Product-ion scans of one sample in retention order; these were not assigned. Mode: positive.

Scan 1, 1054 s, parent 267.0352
mz_values = { 73.047,91.058,114.074,211.026,225.043,227.022,229.001,247.012,248.988,251.005,252.983,265.019,267.035 };
intensity_values = { 999,846,49,52,57,98,352,45,53,69,250,220,218 };

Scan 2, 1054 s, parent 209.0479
mz_values = { 57.071,59.977,73.048,79.898,81.008,91.057,101.056,111.067,125.082,141.124,192.981,207.033,209.047 };
intensity_values = { 236,189,186,152,154,260,149,703,748,177,259,277,999 };

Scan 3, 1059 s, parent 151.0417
mz_values = { 64.066,66.894,70.979,73.047,75.044,81.071,93.055,95.086,100.936,105.070,138.103,138.980,151.040 };
intensity_values = { 373,362,372,662,431,820,638,999,735,635,462,434,897 };

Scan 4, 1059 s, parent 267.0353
mz_values = { 73.047,91.058,114.073,211.027,225.043,227.022,229.001,247.012,248.988,250.970,251.004,252.983,265.020,267.035 };
intensity_values = { 999,864,50,65,57,104,367,48,40,32,90,226,213,231 };

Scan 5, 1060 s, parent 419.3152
mz_values = { 57.071,71.086,85.102,149.023 };
intensity_values = { 495,999,460,871 };

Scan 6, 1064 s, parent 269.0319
mz_values = { 73.047,74.047,75.044,91.058,93.054,118.133,193.804,228.999,229.021,230.999,253.001,254.984,267.022,269.034 };
intensity_values = { 999,60,274,861,240,47,49,76,91,285,109,351,306,161 };

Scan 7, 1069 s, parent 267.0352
mz_values = { 73.047,91.058,114.073,211.028,225.043,227.022,229.002,240.947,247.012,248.989,251.005,252.983,265.020,267.035 };
intensity_values = { 999,849,43,57,53,95,364,32,48,43,58,252,227,210 };

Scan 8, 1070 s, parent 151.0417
mz_values = { 75.044,81.070,95.086,100.936,109.065,151.042 };
intensity_values = { 581,486,868,854,547,999 };

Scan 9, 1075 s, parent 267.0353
mz_values = { 73.047,91.058,114.073,211.027,225.043,227.022,229.001,247.013,248.989,251.004,252.983,265.020,267.035 };
intensity_values = { 999,807,37,44,64,121,367,39,40,76,250,219,214 };

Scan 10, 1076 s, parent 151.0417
mz_values = { 67.055,75.083,93.054,95.086,100.936,105.070,107.932,109.065,123.081,151.041 };
intensity_values = { 612,397,546,740,626,391,353,563,498,999 };

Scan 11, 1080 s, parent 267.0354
mz_values = { 73.047,91.058,114.074,211.027,225.043,227.022,229.002,247.012,248.989,250.970,251.005,252.983,265.020,267.035 };
intensity_values = { 999,868,43,70,54,119,368,42,43,35,75,255,255,223 };

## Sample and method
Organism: Synechococcus elongatus
Instrument: Q Exactive HF
Preparation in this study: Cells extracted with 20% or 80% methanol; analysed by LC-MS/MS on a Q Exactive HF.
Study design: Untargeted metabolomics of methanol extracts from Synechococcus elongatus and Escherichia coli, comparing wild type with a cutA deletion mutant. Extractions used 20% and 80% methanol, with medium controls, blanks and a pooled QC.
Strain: PCC 7942
Extract: 80% methanol
Genotype: wild type
Dataset: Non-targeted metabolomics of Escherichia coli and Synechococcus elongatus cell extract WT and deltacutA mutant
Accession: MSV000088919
